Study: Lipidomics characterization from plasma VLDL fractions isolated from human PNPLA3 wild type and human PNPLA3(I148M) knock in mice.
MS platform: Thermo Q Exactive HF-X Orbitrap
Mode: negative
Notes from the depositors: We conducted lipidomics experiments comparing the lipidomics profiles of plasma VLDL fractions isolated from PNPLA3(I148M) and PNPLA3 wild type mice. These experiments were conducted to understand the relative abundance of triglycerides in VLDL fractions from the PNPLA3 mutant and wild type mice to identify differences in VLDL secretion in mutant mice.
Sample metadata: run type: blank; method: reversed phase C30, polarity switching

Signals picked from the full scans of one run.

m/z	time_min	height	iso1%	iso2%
542.855	22.58	9.6e4	-	-
852.965	22.59	2.1e5	-	-
514.922	22.59	1.5e5	-	-
637.595	22.59	1.4e5	-	-
1070.946	22.59	1.1e5	-	-
905.891	22.61	1.7e5	-	-
504.877	22.61	1.4e5	-	-
344.091	22.61	1.4e5	-	-
484.446	22.61	1.3e5	-	-
877.861	22.61	1.3e5	-	-
371.902	22.61	1.2e5	-	-
300.082	22.61	1.2e5	-	-
893.881	22.62	1.3e5	-	-
315.083	22.62	9.9e4	-	-
766.738	22.63	2.0e5	-	-
789.809	22.65	2.1e5	-	-
715.614	22.65	1.6e5	-	-
442.895	22.65	1.5e5	-	-
986.030	22.65	1.4e5	-	-
262.990	22.65	1.2e5	-	-
511.437	22.65	1.2e5	-	-
250.981	22.66	2.1e5	-	-
455.152	22.66	1.8e5	-	-
581.555	22.66	1.6e5	-	-
249.213	22.66	1.6e5	-	-
246.978	22.66	1.5e5	-	-
1182.069	22.66	1.0e5	109	-
212.988	22.66	8.6e4	-	-
719.588	22.68	1.8e5	-	-
378.919	22.68	1.6e5	-	-
838.949	22.68	1.2e5	-	-
832.858	22.68	1.1e5	-	-
510.882	22.68	1.1e5	-	-
572.823	22.68	1.0e5	-	-
257.940	22.69	1.8e5	-	-
748.765	22.69	1.1e5	-	-
670.630	22.69	8.5e4	-	-
355.088	22.71	1.9e5	-	-
1004.000	22.71	1.3e5	-	-
930.970	22.71	1.0e5	-	-
401.326	22.71	9.8e4	-	-
443.373	22.72	1.7e5	-	-
553.523	22.72	1.7e5	-	-
916.954	22.72	1.4e5	-	-
333.939	22.72	1.1e5	-	-
460.892	22.72	9.9e4	-	-
543.488	22.72	9.6e4	-	-
428.102	22.74	1.7e5	-	-
973.017	22.74	1.3e5	-	-
736.586	22.75	2.1e5	-	-
500.907	22.75	2.0e5	-	-
241.095	22.75	1.8e5	-	-
609.564	22.75	1.7e5	-	-
249.150	22.75	1.6e5	-	-
243.060	22.75	9.2e4	-	-
469.427	22.76	1.4e5	-	-
508.869	22.76	1.3e5	-	-
874.907	22.76	1.2e5	-	-
1070.945	22.76	1.1e5	-	-
1011.873	22.78	1.8e5	-	-
875.882	22.78	1.4e5	-	-
264.935	22.78	8.8e4	-	-
809.787	22.79	2.0e5	-	-
848.854	22.79	1.2e5	-	-
757.647	22.79	1.2e5	-	-
818.845	22.79	1.1e5	-	-
794.953	22.79	9.3e4	-	-
510.498	22.81	1.9e5	-	-
854.962	22.81	1.6e5	-	-
637.618	22.81	1.6e5	-	-
439.889	22.81	1.4e5	-	-
255.110	22.81	1.3e5	-	-
294.952	22.81	1.0e5	-	-
902.939	22.82	1.6e5	-	-
721.710	22.82	1.3e5	-	-
265.148	22.82	1.3e5	-	-
249.010	22.82	1.2e5	-	-
987.030	22.82	1.1e5	-	-
505.904	22.82	1.1e5	-	-
200.919	22.82	8.2e4	-	-
820.823	22.84	1.4e5	-	-
976.973	22.84	1.1e5	-	-
748.620	22.84	9.5e4	-	-
212.988	22.84	9.0e4	-	-
1127.008	22.85	1.7e5	-	-
247.980	22.85	1.1e5	-	-
472.912	22.85	1.0e5	-	-
714.625	22.87	2.0e5	-	-
734.750	22.87	1.8e5	-	-
466.945	22.87	1.5e5	-	-
727.650	22.87	1.5e5	-	-
292.090	22.87	1.4e5	-	-
467.949	22.87	1.4e5	-	-
384.084	22.87	1.2e5	-	-
504.878	22.87	1.0e5	-	-
474.907	22.87	9.4e4	-	-
540.509	22.88	2.1e5	-	-
715.616	22.88	1.2e5	-	-
394.977	22.88	1.1e5	-	-
341.158	22.88	1.1e5	-	-
